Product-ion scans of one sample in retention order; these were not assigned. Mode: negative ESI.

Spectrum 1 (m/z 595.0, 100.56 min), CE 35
idx,m/z,intensità [%]
1,531.0,100.0
2,577.6,4.6

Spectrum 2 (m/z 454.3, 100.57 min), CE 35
idx,m/z,intensità [%]
1,407.4,88.3
2,408.3,100.0
3,435.3,12.0
4,436.2,5.4

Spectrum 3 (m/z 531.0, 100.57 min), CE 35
idx,m/z,intensità [%]
1,168.8,42.4
2,218.9,13.0
3,269.0,29.3
4,281.0,88.2
5,331.1,100.0
6,381.1,30.8
7,402.4,10.5
8,442.2,9.4
9,467.3,9.4
10,476.3,15.5
11,479.5,11.2
12,484.1,18.0
13,486.2,13.6
14,496.4,14.1
15,503.5,9.9
16,511.5,14.1
17,512.3,41.0
18,513.3,48.4

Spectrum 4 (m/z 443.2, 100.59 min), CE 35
idx,m/z,intensità [%]
1,225.6,8.3
2,241.2,9.4
3,271.2,9.8
4,277.3,7.2
5,311.4,11.3
6,335.3,13.4
7,337.3,14.1
8,353.4,62.1
9,355.3,9.0
10,375.2,10.1
11,387.4,100.0
12,388.7,21.8
13,389.6,14.2
14,397.1,7.0
15,399.4,11.4
16,407.3,17.6
17,420.6,10.1
18,425.3,51.8

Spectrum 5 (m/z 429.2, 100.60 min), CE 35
idx,m/z,intensità [%]
1,179.1,12.8
2,263.3,28.2
3,271.2,11.8
4,301.2,9.0
5,311.1,7.5
6,325.4,12.0
7,327.3,7.2
8,339.3,100.0
9,341.3,72.9
10,343.3,15.5
11,357.3,16.6
12,372.8,14.5
13,385.4,21.9
14,387.4,10.6
15,395.4,7.9
16,401.2,9.9
17,410.4,21.6
18,411.3,83.3

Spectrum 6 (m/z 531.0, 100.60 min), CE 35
idx,m/z,intensità [%]
1,169.0,16.5
2,219.0,18.8
3,269.0,22.9
4,281.0,100.0
5,331.1,87.5
6,370.5,13.0
7,381.1,85.4
8,440.3,15.7
9,460.4,20.4
10,466.7,36.8
11,484.3,37.5
12,486.2,20.2
13,487.3,18.7
14,494.4,25.3
15,496.3,25.8
16,510.2,15.6
17,512.5,56.9
18,513.4,62.4

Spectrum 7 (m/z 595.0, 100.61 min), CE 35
idx,m/z,intensità [%]
1,531.1,100.0
2,541.3,3.1
3,577.5,4.3

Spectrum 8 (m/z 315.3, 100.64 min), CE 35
idx,m/z,intensità [%]
1,253.3,100.0
2,255.2,4.7
3,297.3,75.9

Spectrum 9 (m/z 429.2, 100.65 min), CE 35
idx,m/z,intensità [%]
1,263.1,8.1
2,281.5,7.3
3,323.2,6.7
4,325.4,9.4
5,339.4,100.0
6,341.4,55.1
7,343.3,6.7
8,355.3,5.6
9,357.4,16.5
10,369.2,15.1
11,383.2,7.1
12,384.6,6.6
13,385.5,9.2
14,386.4,6.8
15,393.5,5.5
16,410.5,12.5
17,411.2,50.6
18,414.5,6.7

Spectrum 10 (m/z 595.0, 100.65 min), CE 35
idx,m/z,intensità [%]
1,531.1,100.0
2,577.5,4.3

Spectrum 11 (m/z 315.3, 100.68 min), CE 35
idx,m/z,intensità [%]
1,253.3,100.0
2,271.2,3.8
3,297.2,87.5

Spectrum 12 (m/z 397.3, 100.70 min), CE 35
idx,m/z,intensità [%]
1,151.1,4.2
2,256.9,3.8
3,267.2,3.9
4,309.3,7.4
5,312.3,5.4
6,325.4,43.8
7,334.8,8.2
8,335.5,23.2
9,339.3,35.6
10,343.3,100.0
11,345.6,8.7
12,350.9,5.8
13,351.5,48.3
14,353.3,29.5
15,354.2,4.3
16,355.2,4.4
17,361.3,18.6
18,379.3,46.6

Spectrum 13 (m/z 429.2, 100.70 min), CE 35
idx,m/z,intensità [%]
1,175.8,7.0
2,263.3,5.4
3,299.2,6.5
4,321.5,7.1
5,325.2,16.7
6,339.4,100.0
7,341.4,91.1
8,343.2,8.5
9,357.3,18.7
10,367.0,14.4
11,368.4,8.7
12,369.4,19.7
13,385.3,16.5
14,391.2,5.7
15,393.3,10.0
16,394.2,8.3
17,410.8,40.7
18,411.4,44.6

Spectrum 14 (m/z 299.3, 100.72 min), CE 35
idx,m/z,intensità [%]
1,183.0,4.0
2,184.3,3.1
3,185.1,4.0
4,227.3,16.2
5,239.3,3.5
6,253.3,61.4
7,254.3,47.8
8,255.3,26.0
9,263.2,14.3
10,279.3,5.8
11,280.3,13.4
12,281.3,100.0
13,283.2,5.6

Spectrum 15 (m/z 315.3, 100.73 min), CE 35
idx,m/z,intensità [%]
1,253.2,100.0
2,297.4,64.3

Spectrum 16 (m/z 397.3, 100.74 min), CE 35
idx,m/z,intensità [%]
1,213.3,3.8
2,267.2,6.1
3,305.0,6.2
4,309.3,10.6
5,312.3,7.7
6,317.4,6.0
7,325.4,46.2
8,333.4,3.7
9,335.5,29.5
10,337.2,7.9
11,339.3,19.6
12,343.4,100.0
13,351.3,51.3
14,353.2,31.0
15,355.3,3.7
16,361.2,14.1
17,378.4,9.6
18,379.3,64.1

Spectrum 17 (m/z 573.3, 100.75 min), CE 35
idx,m/z,intensità [%]
1,519.5,100.0
2,527.2,3.7
3,537.3,5.0
4,554.9,3.7
5,555.5,5.6

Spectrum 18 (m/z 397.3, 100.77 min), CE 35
idx,m/z,intensità [%]
1,151.0,3.9
2,283.1,3.3
3,317.4,4.1
4,325.3,33.1
5,335.5,35.7
6,337.2,12.3
7,339.3,19.9
8,343.3,100.0
9,351.5,26.9
10,353.2,25.0
11,361.1,3.6
12,368.9,6.7
13,379.3,41.1

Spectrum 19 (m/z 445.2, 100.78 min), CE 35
idx,m/z,intensità [%]
1,171.0,27.1
2,193.0,21.0
3,199.2,16.7
4,241.5,26.3
5,311.4,20.2
6,353.3,54.6
7,354.4,23.2
8,381.1,59.3
9,385.5,17.3
10,387.2,17.2
11,388.5,78.0
12,389.5,20.0
13,390.5,41.3
14,399.2,42.9
15,401.3,26.3
16,409.3,54.2
17,426.3,43.5
18,427.3,100.0

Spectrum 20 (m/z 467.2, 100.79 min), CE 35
idx,m/z,intensità [%]
1,449.3,100.0
2,450.3,27.8
3,451.3,4.4

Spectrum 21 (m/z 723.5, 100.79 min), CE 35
idx,m/z,intensità [%]
1,253.3,20.4
2,297.4,100.0
3,315.3,22.0
4,387.6,67.1
5,455.3,16.9
6,480.6,30.7
7,644.1,15.2
8,651.8,19.5
9,663.7,33.3
10,664.9,18.7
11,669.4,25.9
12,677.3,18.4
13,679.0,34.1
14,687.6,49.6
15,695.5,34.6
16,704.8,46.1
17,706.0,41.4
18,723.5,18.7

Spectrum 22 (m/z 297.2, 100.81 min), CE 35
idx,m/z,intensità [%]
1,183.0,15.7
2,253.3,100.0
3,279.3,39.1

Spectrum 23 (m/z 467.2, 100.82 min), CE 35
idx,m/z,intensità [%]
1,449.3,100.0
2,450.4,26.6
3,451.4,4.1

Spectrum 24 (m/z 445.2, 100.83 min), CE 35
idx,m/z,intensità [%]
1,332.5,22.0
2,335.4,29.2
3,339.5,36.8
4,353.4,43.0
5,354.7,41.1
6,381.1,76.1
7,387.7,24.9
8,388.4,86.6
9,389.4,85.8
10,399.1,44.3
11,401.5,71.4
12,407.4,21.1
13,408.4,29.3
14,409.5,47.7
15,417.4,17.1
16,426.4,30.0
17,427.3,100.0
18,428.3,17.1

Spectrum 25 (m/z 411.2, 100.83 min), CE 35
idx,m/z,intensità [%]
1,263.2,4.9
2,281.3,8.4
3,326.2,5.7
4,339.3,77.1
5,343.3,5.0
6,349.3,31.6
7,351.3,12.9
8,353.4,13.3
9,357.5,34.0
10,367.0,30.0
11,367.6,4.1
12,369.0,4.3
13,375.2,6.2
14,390.3,10.1
15,391.6,19.8
16,392.4,100.0
17,393.4,68.6
18,395.1,18.6

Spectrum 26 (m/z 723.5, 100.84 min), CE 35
idx,m/z,intensità [%]
1,253.4,39.1
2,297.4,100.0
3,313.3,16.5
4,315.2,39.3
5,385.2,16.9
6,387.4,89.4
7,555.0,34.6
8,600.6,17.7
9,633.2,19.0
10,643.5,17.8
11,648.8,23.5
12,653.6,17.4
13,661.6,33.7
14,671.2,17.1
15,679.6,20.4
16,687.5,27.8
17,688.3,21.2
18,705.4,90.5

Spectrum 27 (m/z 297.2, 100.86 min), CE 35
idx,m/z,intensità [%]
1,183.0,13.9
2,253.3,100.0
3,279.3,38.2

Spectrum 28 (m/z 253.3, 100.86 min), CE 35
idx,m/z,intensità [%]
1,191.0,3.2
2,209.2,9.8
3,223.1,5.7
4,225.2,63.2
5,235.2,31.5
6,237.3,100.0

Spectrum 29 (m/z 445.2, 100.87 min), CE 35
idx,m/z,intensità [%]
1,219.1,24.9
2,337.3,17.4
3,353.5,63.7
4,355.5,29.0
5,372.6,27.4
6,381.1,62.1
7,385.4,21.0
8,387.3,37.6
9,388.3,100.0
10,389.4,88.7
11,390.5,30.0
12,391.6,16.8
13,401.3,96.4
14,403.3,16.0
15,408.4,28.4
16,409.3,17.9
17,426.7,81.7
18,427.5,81.2

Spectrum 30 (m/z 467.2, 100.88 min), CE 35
idx,m/z,intensità [%]
1,449.3,100.0
2,450.3,24.9

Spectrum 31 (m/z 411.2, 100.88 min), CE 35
idx,m/z,intensità [%]
1,281.2,16.9
2,331.2,5.5
3,339.2,59.8
4,341.3,4.9
5,343.2,3.8
6,349.4,17.3
7,353.5,7.5
8,357.4,52.7
9,365.5,11.2
10,366.8,21.5
11,367.4,21.0
12,375.0,8.3
13,390.3,13.5
14,391.6,21.4
15,392.5,100.0
16,393.4,67.3
17,395.5,10.8
18,396.4,5.9

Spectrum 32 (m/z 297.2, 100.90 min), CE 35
idx,m/z,intensità [%]
1,183.0,13.2
2,184.0,3.2
3,251.2,3.2
4,253.3,100.0
5,279.3,40.1

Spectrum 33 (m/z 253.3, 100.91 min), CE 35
idx,m/z,intensità [%]
1,96.9,3.7
2,159.1,3.7
3,209.2,13.9
4,211.2,6.0
5,225.3,53.6
6,235.1,33.4
7,237.3,100.0

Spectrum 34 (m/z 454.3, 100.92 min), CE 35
idx,m/z,intensità [%]
1,407.4,89.2
2,408.4,100.0
3,435.5,7.9
4,436.3,5.4

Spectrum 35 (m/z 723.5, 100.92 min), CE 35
idx,m/z,intensità [%]
1,253.3,18.3
2,297.3,100.0
3,298.8,11.1
4,315.3,29.6
5,325.5,17.7
6,329.6,11.8
7,387.3,21.7
8,401.2,20.8
9,447.6,10.9
10,581.9,13.4
11,588.9,17.5
12,635.5,14.5
13,661.7,10.5
14,678.9,71.9
15,679.5,28.1
16,687.8,16.3
17,704.7,53.3
18,705.5,73.3

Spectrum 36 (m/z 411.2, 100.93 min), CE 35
idx,m/z,intensità [%]
1,198.9,6.4
2,213.3,6.2
3,281.4,5.2
4,337.3,6.6
5,339.4,70.8
6,349.5,10.2
7,351.4,9.1
8,353.1,22.4
9,357.4,24.0
10,365.4,17.8
11,366.4,12.7
12,367.4,30.0
13,375.2,5.9
14,390.5,20.5
15,391.7,17.6
16,392.4,93.7
17,393.3,100.0
18,395.2,18.2

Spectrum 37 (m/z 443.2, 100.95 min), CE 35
idx,m/z,intensità [%]
1,283.0,8.6
2,335.2,11.4
3,337.4,17.1
4,353.3,52.0
5,355.2,13.1
6,381.9,9.8
7,382.5,7.5
8,387.4,100.0
9,388.4,8.5
10,389.4,18.5
11,397.2,8.6
12,398.3,7.4
13,399.4,13.1
14,406.4,12.0
15,407.4,31.2
16,424.2,19.0
17,425.2,27.0
18,427.1,9.8

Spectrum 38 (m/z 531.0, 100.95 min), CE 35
idx,m/z,intensità [%]
1,169.0,13.0
2,218.9,11.7
3,269.1,39.4
4,270.8,5.9
5,281.0,100.0
6,297.1,10.9
7,331.1,92.5
8,381.0,56.4
9,477.2,6.8
10,484.3,11.6
11,485.6,12.0
12,487.4,14.9
13,492.4,6.9
14,494.3,10.3
15,496.3,8.0
16,512.3,17.2
17,513.5,45.6
18,526.5,7.4

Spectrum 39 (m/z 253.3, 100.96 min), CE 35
idx,m/z,intensità [%]
1,209.1,11.3
2,211.2,4.7
3,223.1,3.6
4,225.3,53.5
5,235.2,30.5
6,237.2,100.0

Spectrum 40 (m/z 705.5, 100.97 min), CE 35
idx,m/z,intensità [%]
1,253.1,9.0
2,263.4,7.4
3,281.5,4.8
4,297.2,9.0
5,299.4,100.0
6,313.5,6.6
7,353.1,5.8
8,361.3,4.2
9,407.4,4.8
10,552.2,5.2
11,646.0,4.3
12,647.4,7.4
13,653.6,19.1
14,661.0,16.6
15,662.7,4.8
16,671.4,4.6
17,688.8,18.5
18,689.7,18.1

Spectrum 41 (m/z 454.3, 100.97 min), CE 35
idx,m/z,intensità [%]
1,407.4,97.1
2,408.4,100.0
3,435.3,12.5
4,436.2,7.7

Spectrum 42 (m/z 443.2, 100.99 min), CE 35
idx,m/z,intensità [%]
1,237.1,8.7
2,277.3,8.7
3,321.4,8.5
4,337.3,7.6
5,339.4,8.0
6,353.4,34.3
7,370.5,7.5
8,371.5,11.4
9,383.3,10.8
10,387.4,100.0
11,388.3,11.4
12,389.4,8.4
13,397.3,10.1
14,399.3,16.2
15,406.4,9.7
16,407.3,10.2
17,424.4,24.1
18,425.3,15.6

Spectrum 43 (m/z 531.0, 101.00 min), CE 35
idx,m/z,intensità [%]
1,169.0,11.4
2,219.0,15.7
3,231.1,7.3
4,269.0,13.2
5,281.0,100.0
6,282.2,4.2
7,298.1,4.1
8,331.1,78.6
9,353.7,4.1
10,381.1,14.1
11,382.7,4.1
12,443.9,7.5
13,477.3,4.8
14,484.3,6.9
15,494.3,9.9
16,495.5,12.1
17,512.6,13.1
18,513.5,20.4

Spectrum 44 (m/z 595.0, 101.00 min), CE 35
idx,m/z,intensità [%]
1,531.1,100.0

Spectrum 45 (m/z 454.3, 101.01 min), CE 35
idx,m/z,intensità [%]
1,391.5,4.2
2,407.3,82.4
3,408.4,100.0
4,435.2,7.7
5,436.4,5.0

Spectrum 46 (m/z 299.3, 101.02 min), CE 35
idx,m/z,intensità [%]
1,253.3,66.0
2,254.3,17.9
3,255.2,17.8
4,256.2,10.3
5,263.3,18.0
6,264.3,6.2
7,279.3,3.7
8,281.2,100.0
9,282.3,56.6
10,284.1,6.9

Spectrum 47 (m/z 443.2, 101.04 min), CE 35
idx,m/z,intensità [%]
1,151.1,7.9
2,213.1,8.6
3,243.3,8.3
4,277.3,10.5
5,311.4,8.7
6,335.5,20.8
7,337.4,21.7
8,353.4,44.8
9,355.2,18.0
10,387.5,100.0
11,388.4,24.2
12,389.5,14.8
13,397.1,8.0
14,398.4,20.6
15,399.4,17.7
16,407.4,10.8
17,424.3,8.6
18,425.4,56.4

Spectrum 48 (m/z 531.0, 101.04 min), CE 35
idx,m/z,intensità [%]
1,168.8,20.2
2,219.0,16.7
3,268.9,35.6
4,279.3,5.7
5,281.0,77.0
6,331.0,100.0
7,381.0,37.8
8,382.4,11.6
9,419.4,8.5
10,477.4,13.8
11,479.2,7.5
12,485.3,7.6
13,486.4,10.7
14,495.2,11.2
15,503.4,8.8
16,512.2,21.6
17,513.4,33.6
18,516.5,7.0

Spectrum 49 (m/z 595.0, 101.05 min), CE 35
idx,m/z,intensità [%]
1,531.1,100.0
2,577.5,4.7

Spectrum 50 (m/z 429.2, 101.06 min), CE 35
idx,m/z,intensità [%]
1,178.9,11.0
2,263.3,7.5
3,281.3,8.3
4,321.4,8.1
5,323.2,13.5
6,325.4,6.8
7,339.3,94.9
8,341.4,100.0
9,355.4,12.6
10,357.1,8.1
11,369.6,10.8
12,370.7,8.9
13,383.3,8.7
14,384.6,13.1
15,385.4,22.0
16,395.3,8.3
17,410.7,42.2
18,411.4,68.6

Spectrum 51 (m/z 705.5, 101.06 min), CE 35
idx,m/z,intensità [%]
1,299.3,100.0
2,363.5,8.4
3,471.8,5.0
4,579.6,4.4
5,587.5,6.7
6,626.8,6.5
7,645.6,6.1
8,649.7,10.1
9,651.1,5.1
10,653.3,8.1
11,660.9,6.5
12,661.6,4.3
13,662.8,8.2
14,671.1,9.3
15,674.2,6.6
16,688.8,9.4
17,689.7,34.0
18,690.3,4.8

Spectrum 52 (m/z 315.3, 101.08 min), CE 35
idx,m/z,intensità [%]
1,253.3,100.0
2,297.2,78.5

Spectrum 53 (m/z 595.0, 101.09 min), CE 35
idx,m/z,intensità [%]
1,531.1,100.0

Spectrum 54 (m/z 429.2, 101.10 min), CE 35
idx,m/z,intensità [%]
1,159.0,8.2
2,179.0,13.1
3,211.4,7.8
4,263.4,16.6
5,313.4,7.7
6,325.3,11.1
7,339.3,100.0
8,341.3,81.2
9,343.3,19.8
10,355.2,12.4
11,357.2,19.1
12,367.5,7.0
13,385.4,18.4
14,387.5,16.3
15,397.3,6.3
16,411.1,66.5
17,413.3,9.1
18,414.0,12.2

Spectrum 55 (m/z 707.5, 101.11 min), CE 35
idx,m/z,intensità [%]
1,297.3,9.0
2,299.3,100.0
3,393.5,8.3
4,491.6,6.6
5,619.7,10.4
6,627.8,6.5
7,645.1,17.1
8,647.7,11.5
9,651.7,6.8
10,653.6,13.7
11,661.3,18.9
12,663.1,5.9
13,663.7,10.1
14,669.2,9.2
15,671.3,22.2
16,688.9,25.8
17,689.7,55.3
18,690.6,12.4

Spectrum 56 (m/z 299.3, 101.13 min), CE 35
idx,m/z,intensità [%]
1,237.3,5.9
2,253.4,55.1
3,254.3,100.0
4,255.4,33.7
5,263.3,13.2
6,279.2,3.0
7,280.3,46.9
8,281.4,69.2
9,283.1,4.3

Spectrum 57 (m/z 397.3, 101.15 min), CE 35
idx,m/z,intensità [%]
1,235.1,7.7
2,251.1,10.5
3,255.3,14.5
4,309.4,6.1
5,323.0,5.7
6,325.3,57.6
7,334.7,5.3
8,335.4,32.8
9,339.4,21.3
10,343.2,100.0
11,351.5,25.0
12,353.4,34.9
13,354.7,7.7
14,355.4,5.2
15,361.1,13.1
16,378.7,24.7
17,379.5,51.4
18,381.2,4.7

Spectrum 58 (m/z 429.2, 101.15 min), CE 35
idx,m/z,intensità [%]
1,179.1,19.6
2,263.4,10.2
3,297.0,6.1
4,299.1,8.6
5,325.3,12.3
6,327.4,9.0
7,339.3,100.0
8,341.3,71.2
9,351.7,7.4
10,355.4,10.0
11,357.2,6.5
12,361.2,9.2
13,368.5,16.4
14,369.2,7.3
15,387.4,8.8
16,410.6,30.9
17,411.3,52.3
18,413.2,7.2

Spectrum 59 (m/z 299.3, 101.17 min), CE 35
idx,m/z,intensità [%]
1,237.2,4.1
2,253.3,42.5
3,254.3,100.0
4,255.3,34.5
5,263.2,6.5
6,280.2,48.0
7,281.3,52.3
8,283.1,4.9

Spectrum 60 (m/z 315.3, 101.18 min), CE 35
idx,m/z,intensità [%]
1,253.4,100.0
2,297.3,77.1

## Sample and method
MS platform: LTQ-FT (Thermo Fisher Scientific)
Run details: blank or medium control
Study: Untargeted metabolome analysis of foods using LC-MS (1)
